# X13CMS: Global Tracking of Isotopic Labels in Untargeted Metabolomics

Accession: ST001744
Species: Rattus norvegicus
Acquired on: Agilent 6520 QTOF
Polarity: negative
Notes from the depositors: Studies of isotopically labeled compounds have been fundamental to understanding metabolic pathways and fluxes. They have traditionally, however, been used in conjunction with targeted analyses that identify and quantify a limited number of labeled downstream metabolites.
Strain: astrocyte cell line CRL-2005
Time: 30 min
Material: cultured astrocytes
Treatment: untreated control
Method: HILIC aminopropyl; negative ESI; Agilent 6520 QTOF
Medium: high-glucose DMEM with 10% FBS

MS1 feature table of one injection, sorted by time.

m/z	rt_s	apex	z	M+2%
1245.994	1038	2.6e3	-	-
1380.995	1038	2.2e3	-	-
1045.006	1039	2.9e3	-	-
1145.507	1039	2.7e3	-	-
1522.990	1039	2.6e3	-	-
862.023	1040	8.9e3	-	-
1511.994	1040	3.3e3	1	-
1022.025	1040	3.1e3	1	-
914.958	1040	2.8e3	-	-
1231.998	1040	2.8e3	-	-
1090.491	1040	2.7e3	-	-
1274.002	1040	2.6e3	-	-
1186.507	1040	2.6e3	-	-
1010.492	1040	2.5e3	-	-
1215.488	1040	2.3e3	-	-
1182.995	1040	9.5e3	-	-
1264.996	1040	7.7e3	-	-
1257.983	1040	2.7e3	-	-
858.047	1041	4.0e3	-	-
1428.995	1041	3.7e3	-	-
699.025	1041	3.4e3	-	-
941.024	1041	2.5e3	-	-
1282.973	1041	2.4e3	-	-
850.512	1041	2.4e3	-	-
1051.492	1041	2.4e3	-	-
1313.980	1041	2.3e3	-	-
1096.510	1041	2.3e3	-	-
899.505	1042	2.8e3	-	-
1115.010	1042	2.6e3	-	-
1327.996	1042	2.5e3	-	-
211.063	1042	2.4e3	-	-
1354.989	1042	2.3e3	-	-
1256.487	1042	2.2e3	-	-
613.054	1042	2.2e3	-	-
1305.992	1043	4.4e3	-	-
673.983	1043	4.2e3	-	-
815.499	1043	3.0e3	-	-
897.995	1043	2.4e3	-	-
1319.989	1044	2.6e3	-	-
1346.994	1045	5.4e3	-	-
1271.984	1045	2.4e3	1	-
1306.991	1046	4.3e3	-	-
125.010	1046	3.4e3	-	-
1158.974	1046	3.2e3	-	-
1278.510	1046	3.0e3	-	-
1347.479	1046	2.8e3	-	-
668.989	1047	5.0e3	-	-
979.491	1047	3.9e3	-	-
1375.968	1047	3.4e3	-	-
181.965	1047	2.8e3	-	-
1351.981	1047	2.6e3	-	-
1339.991	1047	2.6e3	-	-
1022.011	1047	2.5e3	-	-
1003.012	1048	4.1e3	-	-
885.989	1048	3.0e3	-	-
535.022	1048	2.4e3	-	-
1482.985	1048	2.4e3	-	-
591.983	1049	2.5e3	-	-
1500.971	1049	2.4e3	-	-
1049.985	1050	3.6e3	-	-
1237.535	1050	2.7e3	-	-
281.246	1050	2.7e3	-	-
1389.496	1050	2.2e3	-	-
1539.977	1050	2.1e3	-	-
756.000	1051	6.6e3	-	-
1141.991	1051	5.6e3	-	-
1470.981	1051	3.0e3	-	-
1292.993	1051	2.6e3	-	-
1388.483	1051	2.3e3	2	-
803.979	1051	2.3e3	-	-
977.989	1052	7.9e3	-	-
1142.496	1052	3.6e3	-	-
1231.972	1052	2.4e3	-	-
1430.474	1052	2.3e3	-	-
1101.994	1053	8.1e3	-	-
1060.989	1053	6.3e3	-	-
1019.493	1053	4.9e3	-	-
1387.992	1053	3.8e3	1	-
967.990	1053	3.6e3	-	-
827.504	1053	2.6e3	-	-
1051.485	1053	2.4e3	-	-
973.511	1053	2.2e3	-	-
1293.989	1054	4.0e3	1	-
1265.491	1054	3.3e3	-	-
1223.992	1054	5.4e3	-	-
827.012	1054	5.3e3	-	-
1224.497	1054	3.5e3	-	-
1363.969	1054	3.0e3	-	-
1416.965	1054	2.7e3	-	-
1265.644	1054	2.6e3	-	-
1377.478	1054	2.5e3	-	-
1308.982	1054	2.2e3	-	-
1183.994	1055	7.0e3	-	-
978.988	1055	6.7e3	-	-
591.021	1055	3.6e3	-	-
980.006	1055	3.4e3	-	-
1254.467	1055	3.2e3	-	-
858.021	1055	3.0e3	-	-
1285.970	1055	2.3e3	-	-
1142.991	1056	5.1e3	-	-
1382.978	1056	2.7e3	-	-
1294.472	1056	2.5e3	2	-
1371.980	1056	2.5e3	-	-
1453.974	1056	2.2e3	-	-
1435.953	1056	2.2e3	-	-
1059.990	1057	7.3e3	-	-
868.009	1057	6.2e3	-	-
1224.991	1057	5.0e3	-	-
1101.495	1057	4.4e3	-	-
726.985	1057	2.9e3	-	-
815.491	1057	2.9e3	-	-
1269.968	1057	2.4e3	-	-
1539.965	1057	2.3e3	-	-
1256.979	1057	2.3e3	-	-
962.502	1057	2.2e3	-	-
1060.494	1058	4.3e3	-	-
1183.496	1058	3.8e3	-	-
950.503	1058	3.4e3	-	-
963.016	1058	3.3e3	-	-
1458.966	1058	3.0e3	-	-
756.994	1058	2.9e3	-	-
1284.965	1058	2.9e3	-	-
1365.964	1058	2.5e3	1	-
1296.970	1058	2.4e3	-	-
1265.994	1059	6.1e3	-	-
1211.988	1059	4.4e3	-	-
786.001	1059	4.0e3	-	-
1429.993	1059	3.9e3	-	-
1171.476	1059	2.8e3	1	-
1336.448	1059	2.7e3	-	-
1498.960	1059	2.5e3	-	-
1353.956	1059	2.5e3	-	-
1320.983	1059	2.3e3	-	-
586.972	1060	5.2e3	-	-
1347.993	1060	4.7e3	-	-
1306.493	1060	2.9e3	-	-
1393.944	1060	2.9e3	-	-
1061.983	1060	2.8e3	-	-
897.983	1060	2.8e3	-	-
1445.967	1060	2.4e3	-	-
1022.001	1060	2.4e3	-	-
1102.998	1061	5.4e3	-	-
694.031	1061	4.4e3	-	-
564.147	1061	4.2e3	-	-
1252.971	1061	4.0e3	-	-
1322.958	1061	3.6e3	-	-
1336.992	1061	3.3e3	-	-
1213.479	1061	3.0e3	-	-
972.985	1061	3.0e3	-	-
1448.963	1061	2.6e3	-	-
803.974	1061	2.6e3	-	-
1347.508	1061	2.5e3	-	-
1088.970	1062	4.6e3	-	-
1254.973	1062	3.3e3	-	-
1394.985	1062	3.1e3	-	-
1143.982	1062	2.6e3	-	-
1202.966	1062	2.5e3	-	-
1503.956	1062	2.4e3	-	-
1335.479	1062	2.3e3	-	-
751.978	1062	2.2e3	-	-
937.490	1063	4.8e3	-	-
1130.968	1063	4.5e3	-	-
1418.959	1063	2.8e3	-	-
1476.961	1063	2.8e3	-	-
1365.944	1063	2.6e3	-	-
1243.960	1063	2.4e3	-	-
1430.971	1063	2.3e3	-	-
1006.968	1064	5.4e3	-	-
896.491	1064	4.7e3	2	-
1323.952	1064	4.5e3	-	-
1487.950	1064	3.0e3	-	-
1212.472	1064	3.0e3	-	-
1499.975	1064	2.9e3	-	-
1404.976	1064	2.8e3	-	-
1253.983	1065	4.9e3	-	-
1170.971	1065	4.2e3	1	-
1376.973	1065	3.7e3	1	63
885.970	1065	3.4e3	-	-
1441.965	1065	2.7e3	-	-
726.973	1065	2.6e3	-	-
281.248	1065	2.5e3	-	-
1327.969	1065	2.1e3	-	-
482.145	1066	8.0e3	-	-
340.122	1066	7.2e3	-	-
1020.993	1066	6.8e3	-	-
1047.970	1066	5.1e3	-	-
1522.956	1066	2.7e3	-	-
1313.967	1066	2.4e3	-	-
1289.519	1066	2.4e3	-	-
1189.954	1066	2.3e3	-	-
895.987	1067	8.8e3	1	-
814.982	1067	6.2e3	-	-
1335.987	1067	4.2e3	-	-
1090.473	1067	3.4e3	2	-
962.995	1067	3.2e3	-	-
1488.951	1067	2.7e3	-	-
1447.956	1067	2.3e3	-	-
1331.952	1067	2.2e3	-	-
855.488	1068	5.0e3	-	-
376.098	1068	4.3e3	-	-
1364.957	1068	3.2e3	-	-
1307.966	1068	2.8e3	-	-
1247.990	1068	2.7e3	-	-
1452.947	1068	2.6e3	-	-
1054.965	1068	2.5e3	-	-
1486.942	1068	2.4e3	-	-
1325.964	1068	2.2e3	-	-
924.967	1069	5.5e3	-	-
1089.969	1069	5.3e3	1	-
731.981	1069	4.5e3	-	-
1476.937	1069	2.6e3	-	-
726.958	1069	2.4e3	-	-
1558.944	1069	2.1e3	-	-
813.985	1070	7.4e3	-	-
1212.974	1070	4.4e3	1	-
694.019	1070	4.2e3	-	-
1417.993	1070	3.5e3	-	-
732.975	1070	3.4e3	-	-
776.024	1070	3.2e3	-	-
1281.957	1070	3.2e3	1	-
1295.478	1070	3.1e3	-	-
1433.943	1070	3.0e3	1	-
890.973	1070	2.9e3	-	-
1003.001	1070	2.8e3	-	-
1348.968	1070	2.7e3	-	-
1044.985	1070	2.7e3	-	-
1257.953	1070	2.5e3	-	-
1136.957	1070	2.4e3	-	-
1260.940	1070	2.1e3	-	-
586.960	1070	6.7e3	-	-
1129.985	1070	4.2e3	-	-
1324.953	1070	3.9e3	-	-
611.987	1070	3.7e3	-	-
1295.956	1070	3.0e3	1	-
1130.475	1070	2.8e3	-	-
938.990	1071	8.7e3	1	-
1048.968	1071	5.6e3	-	-
842.964	1071	5.5e3	-	-
856.487	1071	3.8e3	-	-
744.988	1071	2.9e3	-	-
827.493	1071	2.7e3	-	-
1269.947	1071	2.6e3	-	-
1241.455	1071	2.5e3	-	-
1187.940	1071	2.4e3	-	-
1007.968	1072	6.0e3	-	-
884.964	1072	5.9e3	-	-
883.967	1072	5.1e3	-	-
1158.951	1072	5.1e3	-	-
926.967	1072	3.8e3	-	-
814.487	1072	3.7e3	-	-
1334.970	1072	3.4e3	-	-
1117.958	1072	2.8e3	-	-
719.964	1072	2.7e3	-	-
1283.457	1072	2.6e3	-	-
1354.961	1072	2.4e3	-	-
815.976	1072	2.4e3	-	-
88.041	1072	2.3e3	-	-
843.964	1073	6.0e3	-	-
1288.979	1073	3.6e3	-	-
448.055	1073	3.2e3	-	-
1089.476	1073	3.2e3	-	-
1364.938	1073	3.1e3	-	-
1446.948	1073	3.1e3	-	-
667.944	1073	2.9e3	-	-
1201.949	1073	2.9e3	-	-
1370.960	1073	2.6e3	-	-
1351.944	1073	2.6e3	-	-
1528.945	1073	2.4e3	-	-
1406.426	1073	2.3e3	-	-
1399.967	1073	2.3e3	-	-
504.962	1074	5.6e3	-	-
1241.952	1074	5.1e3	-	-
978.492	1074	5.0e3	-	-
1240.962	1074	4.1e3	-	-
612.016	1074	3.7e3	-	-
1405.949	1074	3.6e3	1	-
1131.478	1074	3.1e3	2	-
1171.479	1074	2.8e3	-	-
803.964	1074	2.7e3	-	-
1418.942	1074	2.5e3	-	-
965.969	1075	5.2e3	2	-
1159.954	1075	4.6e3	-	-
925.473	1075	3.5e3	-	-
1311.938	1075	3.1e3	-	-
1113.505	1075	3.1e3	-	-
1199.947	1075	3.0e3	-	-
1054.942	1075	2.9e3	-	-
1165.988	1075	2.8e3	-	-
1119.953	1075	2.8e3	-	-
1325.945	1075	2.1e3	-	-
994.949	1076	7.9e3	-	-
1076.952	1076	6.5e3	-	-
694.013	1076	4.1e3	-	-
1229.937	1076	3.6e3	-	-
1048.474	1076	3.6e3	1	-
1035.950	1076	3.5e3	-	-
1283.948	1076	2.9e3	-	-
1201.457	1076	2.6e3	-	-
1272.948	1076	2.6e3	-	-
1271.448	1076	2.5e3	-	-
1135.923	1076	2.3e3	-	-
1021.986	1076	2.3e3	-	-
1077.463	1076	2.3e3	-	-
1422.917	1076	2.3e3	-	-
1200.948	1077	3.7e3	-	-
1172.975	1077	3.3e3	-	-
1183.491	1077	3.2e3	-	-
1352.935	1077	3.1e3	1	-
1079.959	1077	2.9e3	-	-
1363.947	1077	2.8e3	-	-
1107.948	1077	2.5e3	-	-
1475.933	1077	2.4e3	-	-
925.966	1078	6.1e3	2	-
1036.948	1078	4.4e3	2	-
1206.980	1078	4.0e3	-	-
967.473	1078	3.6e3	2	-
1008.973	1078	3.6e3	-	-
885.471	1078	3.4e3	-	-
914.457	1078	3.0e3	-	-
1435.931	1078	2.7e3	-	-
1324.443	1078	2.6e3	-	-
760.962	1079	4.3e3	-	-
938.480	1079	3.8e3	-	-
1230.955	1079	3.6e3	-	-
955.947	1079	3.1e3	-	-
843.473	1079	3.0e3	-	-
1119.941	1079	2.9e3	-	-
1289.949	1079	2.5e3	-	-
1260.925	1079	2.4e3	-	-
1312.420	1079	2.3e3	-	-
1294.468	1079	2.3e3	1	-
1317.949	1079	2.1e3	-	-
776.008	1080	3.4e3	-	-
802.469	1080	2.9e3	-	-
1382.932	1080	2.8e3	-	-
744.976	1080	2.7e3	-	-
1348.948	1080	2.4e3	-	-
1358.941	1080	2.3e3	1	-
802.962	1081	5.4e3	-	-
773.483	1081	3.5e3	-	-
844.962	1081	3.4e3	-	-
1188.931	1081	3.0e3	1	-
1242.453	1081	3.0e3	2	-
897.968	1081	2.9e3	-	-
1269.928	1081	2.8e3	-	-
1375.935	1081	2.5e3	-	-
1354.920	1081	2.3e3	-	-
1078.948	1082	5.7e3	-	-
1160.950	1082	4.3e3	-	-
611.989	1082	4.2e3	-	-
1118.947	1082	4.0e3	-	-
884.473	1082	3.2e3	-	-
996.453	1082	3.2e3	-	-
612.051	1082	3.1e3	-	-
1336.456	1082	2.6e3	-	-
1064.938	1082	2.2e3	-	-
761.959	1083	4.5e3	1	-
1008.475	1083	3.5e3	-	-
889.924	1083	2.6e3	-	-
913.459	1083	2.6e3	-	-
1083.983	1083	2.5e3	-	-
1370.935	1083	2.5e3	1	-
1295.938	1083	2.4e3	-	-
1184.472	1083	2.4e3	-	-
995.956	1084	6.0e3	-	-
801.964	1084	4.8e3	-	-
1001.997	1084	3.1e3	-	-
803.470	1084	2.8e3	-	-
943.945	1084	2.8e3	-	-
1277.955	1084	2.7e3	-	-
803.961	1084	2.7e3	-	-
961.498	1084	2.6e3	-	-
702.972	1084	2.6e3	-	-
1447.934	1084	2.3e3	-	-
1202.952	1084	2.3e3	-	-
872.945	1085	5.0e3	-	-
726.924	1085	3.7e3	-	-
871.949	1085	3.5e3	-	-
1147.930	1085	3.0e3	-	-
1271.936	1085	2.8e3	1	-
1258.916	1085	2.7e3	-	-
1340.918	1085	2.5e3	-	-
1298.915	1085	2.4e3	1	-
1463.910	1085	2.2e3	1	-
1307.932	1085	2.2e3	-	-
1077.953	1085	5.3e3	-	-
954.945	1085	4.5e3	2	-
1007.473	1085	3.2e3	-	-
983.929	1085	3.0e3	-	-
1217.914	1085	2.8e3	-	-
1112.965	1085	2.7e3	-	-
1117.939	1085	2.5e3	-	-
1119.457	1085	2.5e3	-	-
1284.936	1085	2.4e3	-	-
1475.906	1085	2.2e3	-	-
912.948	1086	1.0e4	1	-
215.032	1086	4.0e3	-	-
719.956	1086	3.1e3	-	-
1106.929	1086	2.9e3	2	-
1160.456	1086	2.7e3	-	-
